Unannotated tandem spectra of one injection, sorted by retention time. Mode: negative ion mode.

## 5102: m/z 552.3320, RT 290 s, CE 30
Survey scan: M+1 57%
big peaks, >25%:
552.332
mid-size peaks, 5-25%:
164.071
small peaks, <5%:
507.191; 461.184; 445.195; 417.195; 404.277; 386.273; 147.044; 124.007

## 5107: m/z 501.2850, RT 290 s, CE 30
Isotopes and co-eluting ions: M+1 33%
big peaks, >25%:
439.284
mid-size peaks, 5-25%:
457.293; 453.264; 427.283; 297.119
small peaks, <5%:
471.274; 440.286; 411.289; 409.275; 60.993

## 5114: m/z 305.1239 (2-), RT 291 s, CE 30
big peaks, >25%:
305.124
small peaks, <5%:
514.291; 513.288; 292.197; 113.727; 106.689; 96.960; 95.220; 69.049

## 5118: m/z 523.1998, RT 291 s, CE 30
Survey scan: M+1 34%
big peaks, >25%:
487.305; 437.266; 152.996; 116.928; 96.960
mid-size peaks, 5-25%:
449.327; 443.295; 171.007; 114.934; 78.959

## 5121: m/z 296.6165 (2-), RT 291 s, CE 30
big peaks, >25%:
296.616
small peaks, <5%:
497.277; 496.273; 96.960

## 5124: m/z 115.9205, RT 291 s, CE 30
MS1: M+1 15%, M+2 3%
big peaks, >25%:
115.920
mid-size peaks, 5-25%:
99.926
small peaks, <5%:
74.025; 73.029; 72.045

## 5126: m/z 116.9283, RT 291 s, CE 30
big peaks, >25%:
116.928
small peaks, <5%:
99.926; 73.029

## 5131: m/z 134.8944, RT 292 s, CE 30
big peaks, >25%:
134.894
small peaks, <5%:
134.922; 134.866

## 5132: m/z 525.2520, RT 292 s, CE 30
big peaks, >25%:
525.249; 152.996; 96.960
mid-size peaks, 5-25%:
438.270; 437.266; 153.999; 116.928; 78.959
small peaks, <5%:
171.007

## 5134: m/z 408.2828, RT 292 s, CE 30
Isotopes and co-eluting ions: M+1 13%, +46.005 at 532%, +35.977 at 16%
big peaks, >25%:
408.282
small peaks, <5%:
152.995

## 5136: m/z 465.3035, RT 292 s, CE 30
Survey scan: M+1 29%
big peaks, >25%:
465.303
mid-size peaks, 5-25%:
96.960

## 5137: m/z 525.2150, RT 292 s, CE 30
big peaks, >25%:
437.266; 152.996; 96.960
mid-size peaks, 5-25%:
438.270; 153.999; 116.928; 78.959
small peaks, <5%:
171.006

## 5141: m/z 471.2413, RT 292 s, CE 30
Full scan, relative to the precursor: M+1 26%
big peaks, >25%:
471.240
small peaks, <5%:
96.960

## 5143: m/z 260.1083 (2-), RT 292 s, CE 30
big peaks, >25%:
260.108
small peaks, <5%:
424.260; 423.256; 96.960; 80.965; 79.957; 75.660

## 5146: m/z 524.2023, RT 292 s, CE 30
big peaks, >25%:
437.266; 152.995
mid-size peaks, 5-25%:
116.928; 96.960; 78.959
small peaks, <5%:
171.006; 117.928

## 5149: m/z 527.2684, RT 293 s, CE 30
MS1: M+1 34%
big peaks, >25%:
527.266
mid-size peaks, 5-25%:
96.960
small peaks, <5%:
483.267; 440.271; 439.270; 154.999; 152.996; 116.928; 98.956

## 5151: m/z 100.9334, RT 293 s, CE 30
big peaks, >25%:
100.933
small peaks, <5%:
73.029

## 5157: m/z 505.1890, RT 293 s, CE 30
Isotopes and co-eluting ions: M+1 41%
big peaks, >25%:
505.191
mid-size peaks, 5-25%:
487.182; 116.928
small peaks, <5%:
469.174; 443.188; 114.934; 100.933; 98.939; 96.970; 96.960

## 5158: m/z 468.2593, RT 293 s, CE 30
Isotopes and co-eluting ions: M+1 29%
big peaks, >25%:
96.960; 61.988
mid-size peaks, 5-25%:
423.274; 152.996; 98.956
small peaks, <5%:
422.259; 410.238; 404.253; 100.933; 64.932

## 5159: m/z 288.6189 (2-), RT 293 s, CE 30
big peaks, >25%:
288.619
small peaks, <5%:
481.282; 480.276; 96.960

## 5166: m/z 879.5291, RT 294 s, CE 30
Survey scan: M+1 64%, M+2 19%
big peaks, >25%:
471.310; 471.241
small peaks, <5%:
472.316; 472.243

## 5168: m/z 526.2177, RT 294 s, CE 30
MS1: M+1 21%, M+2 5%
big peaks, >25%:
152.995; 117.928; 116.928; 96.960
mid-size peaks, 5-25%:
490.201; 438.270; 78.959
small peaks, <5%:
439.271; 153.999

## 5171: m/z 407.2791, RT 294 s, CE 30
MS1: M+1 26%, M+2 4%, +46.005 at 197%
big peaks, >25%:
407.278
small peaks, <5%:
407.420; 407.392; 407.137

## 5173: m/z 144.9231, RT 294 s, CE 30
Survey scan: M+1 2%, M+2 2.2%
big peaks, >25%:
100.933
small peaks, <5%:
144.923; 101.934

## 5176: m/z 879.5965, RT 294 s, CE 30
big peaks, >25%:
471.312; 471.241
mid-size peaks, 5-25%:
472.244
small peaks, <5%:
472.317

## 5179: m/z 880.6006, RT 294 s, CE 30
big peaks, >25%:
472.316; 472.244; 471.313; 471.241
mid-size peaks, 5-25%:
473.242
small peaks, <5%:
473.321

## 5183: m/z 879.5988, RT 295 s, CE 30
big peaks, >25%:
471.311; 471.241
mid-size peaks, 5-25%:
472.244

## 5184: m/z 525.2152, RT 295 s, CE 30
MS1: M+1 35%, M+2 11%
big peaks, >25%:
118.926; 117.928; 116.928; 96.960
mid-size peaks, 5-25%:
491.205; 152.996
small peaks, <5%:
439.275; 155.000; 119.035; 98.956

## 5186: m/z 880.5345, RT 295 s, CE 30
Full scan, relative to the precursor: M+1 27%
big peaks, >25%:
472.244; 471.312; 471.241
mid-size peaks, 5-25%:
472.316
small peaks, <5%:
473.241

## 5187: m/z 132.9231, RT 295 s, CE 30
big peaks, >25%:
132.923; 115.920
mid-size peaks, 5-25%:
100.933
small peaks, <5%:
116.920

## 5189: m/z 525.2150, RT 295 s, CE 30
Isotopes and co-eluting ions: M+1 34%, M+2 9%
big peaks, >25%:
118.926; 117.928; 116.928; 96.960
mid-size peaks, 5-25%:
491.206; 152.996; 98.955
small peaks, <5%:
490.203; 439.275; 119.035

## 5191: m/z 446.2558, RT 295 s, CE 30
big peaks, >25%:
408.283
mid-size peaks, 5-25%:
410.287; 407.279
small peaks, <5%:
409.286; 317.214; 124.007; 120.013; 80.965; 79.957; 61.988

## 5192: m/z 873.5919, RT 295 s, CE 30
big peaks, >25%:
465.314
mid-size peaks, 5-25%:
466.317

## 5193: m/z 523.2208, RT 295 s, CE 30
big peaks, >25%:
437.267; 152.996; 116.928; 114.934
mid-size peaks, 5-25%:
442.296; 318.141; 96.960; 78.959
small peaks, <5%:
443.296; 295.227

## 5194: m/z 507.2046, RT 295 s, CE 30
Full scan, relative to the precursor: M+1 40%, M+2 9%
big peaks, >25%:
491.197; 473.186; 305.124; 281.248
mid-size peaks, 5-25%:
490.197; 152.996; 118.925; 117.929; 116.928; 100.934

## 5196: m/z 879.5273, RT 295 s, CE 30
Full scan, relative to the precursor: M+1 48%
big peaks, >25%:
471.239
mid-size peaks, 5-25%:
471.309
small peaks, <5%:
472.243

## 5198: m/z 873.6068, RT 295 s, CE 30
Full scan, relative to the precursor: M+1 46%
big peaks, >25%:
465.314
mid-size peaks, 5-25%:
466.318

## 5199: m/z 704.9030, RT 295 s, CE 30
big peaks, >25%:
297.119
mid-size peaks, 5-25%:
296.110
small peaks, <5%:
407.277

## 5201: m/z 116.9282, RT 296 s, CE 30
big peaks, >25%:
116.928
small peaks, <5%:
99.926

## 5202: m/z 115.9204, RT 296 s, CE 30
big peaks, >25%:
115.920
small peaks, <5%:
99.926

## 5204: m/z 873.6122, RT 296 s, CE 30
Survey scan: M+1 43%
big peaks, >25%:
465.314
mid-size peaks, 5-25%:
466.318

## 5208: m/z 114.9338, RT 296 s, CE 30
big peaks, >25%:
114.934
small peaks, <5%:
99.926; 97.931

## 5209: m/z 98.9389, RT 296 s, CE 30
big peaks, >25%:
98.939
small peaks, <5%:
55.019

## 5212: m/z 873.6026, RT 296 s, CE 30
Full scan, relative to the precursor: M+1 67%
big peaks, >25%:
465.312
mid-size peaks, 5-25%:
466.317

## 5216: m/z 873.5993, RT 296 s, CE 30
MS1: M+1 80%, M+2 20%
big peaks, >25%:
465.312
mid-size peaks, 5-25%:
466.316

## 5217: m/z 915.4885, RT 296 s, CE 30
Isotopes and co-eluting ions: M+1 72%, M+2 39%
big peaks, >25%:
507.204
mid-size peaks, 5-25%:
869.483; 508.209; 507.314; 489.194; 471.183; 407.279
small peaks, <5%:
506.305; 461.195; 100.934

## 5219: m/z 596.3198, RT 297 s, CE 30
big peaks, >25%:
596.320
small peaks, <5%:
578.312; 536.364; 516.284; 311.295; 206.046; 188.035; 146.024; 116.929

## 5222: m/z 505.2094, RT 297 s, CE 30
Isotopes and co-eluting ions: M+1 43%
big peaks, >25%:
505.202; 487.190
mid-size peaks, 5-25%:
469.189
small peaks, <5%:
130.088; 116.929; 114.934; 100.933; 98.939; 96.969; 96.961

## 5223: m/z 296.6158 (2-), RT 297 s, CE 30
big peaks, >25%:
296.616
small peaks, <5%:
497.278; 496.274; 96.960

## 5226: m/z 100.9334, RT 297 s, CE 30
big peaks, >25%:
100.933
small peaks, <5%:
101.024; 99.926

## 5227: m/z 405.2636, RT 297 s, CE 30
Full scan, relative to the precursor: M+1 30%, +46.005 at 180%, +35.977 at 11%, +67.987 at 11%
big peaks, >25%:
405.263
small peaks, <5%:
361.274

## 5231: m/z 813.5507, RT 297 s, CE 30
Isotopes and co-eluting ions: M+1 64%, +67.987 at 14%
big peaks, >25%:
407.279; 405.263
mid-size peaks, 5-25%:
406.267
small peaks, <5%:
408.283

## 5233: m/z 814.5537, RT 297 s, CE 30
big peaks, >25%:
407.279
mid-size peaks, 5-25%:
406.267; 405.264
small peaks, <5%:
408.282

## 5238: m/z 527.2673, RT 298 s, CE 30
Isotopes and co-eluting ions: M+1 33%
big peaks, >25%:
527.266
small peaks, <5%:
491.203; 152.996; 118.926; 117.929; 116.928; 98.956; 96.960

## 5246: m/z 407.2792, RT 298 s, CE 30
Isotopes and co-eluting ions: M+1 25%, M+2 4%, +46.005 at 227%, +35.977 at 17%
big peaks, >25%:
407.279
small peaks, <5%:
407.420; 407.392; 407.136

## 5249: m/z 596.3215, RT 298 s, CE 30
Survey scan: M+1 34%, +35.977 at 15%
big peaks, >25%:
596.320
mid-size peaks, 5-25%:
467.319
small peaks, <5%:
578.311; 536.373; 516.284; 311.295; 206.045; 203.082; 188.035; 146.024

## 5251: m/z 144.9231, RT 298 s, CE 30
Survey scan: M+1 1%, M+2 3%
big peaks, >25%:
100.933

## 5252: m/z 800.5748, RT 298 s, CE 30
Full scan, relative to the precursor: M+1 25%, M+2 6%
big peaks, >25%:
408.282; 407.279
mid-size peaks, 5-25%:
391.284
small peaks, <5%:
392.288

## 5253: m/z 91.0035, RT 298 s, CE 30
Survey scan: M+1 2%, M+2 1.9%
big peaks, >25%:
44.998

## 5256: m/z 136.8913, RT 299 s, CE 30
big peaks, >25%:
136.891
small peaks, <5%:
93.034

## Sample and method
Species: Mus musculus
Acquired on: Thermo Orbitrap Exploris 120
Study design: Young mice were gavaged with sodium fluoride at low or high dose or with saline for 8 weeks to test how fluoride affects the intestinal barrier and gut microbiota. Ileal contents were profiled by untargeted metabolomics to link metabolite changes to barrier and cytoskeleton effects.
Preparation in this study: Ileal contents extracted with 80% methanol-water by vortex and ultrasonication at low temperature; ACQUITY UPLC HSS T3 column; Thermo Orbitrap Exploris 120, DDA, positive and negative HESI modes; QC injected periodically.
Sample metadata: extract: 80% methanol-water; treatment: saline control (gavage); material: ileal contents; time: 8 weeks; strain: C57BL/6J; dose: 0 mg/kg
Data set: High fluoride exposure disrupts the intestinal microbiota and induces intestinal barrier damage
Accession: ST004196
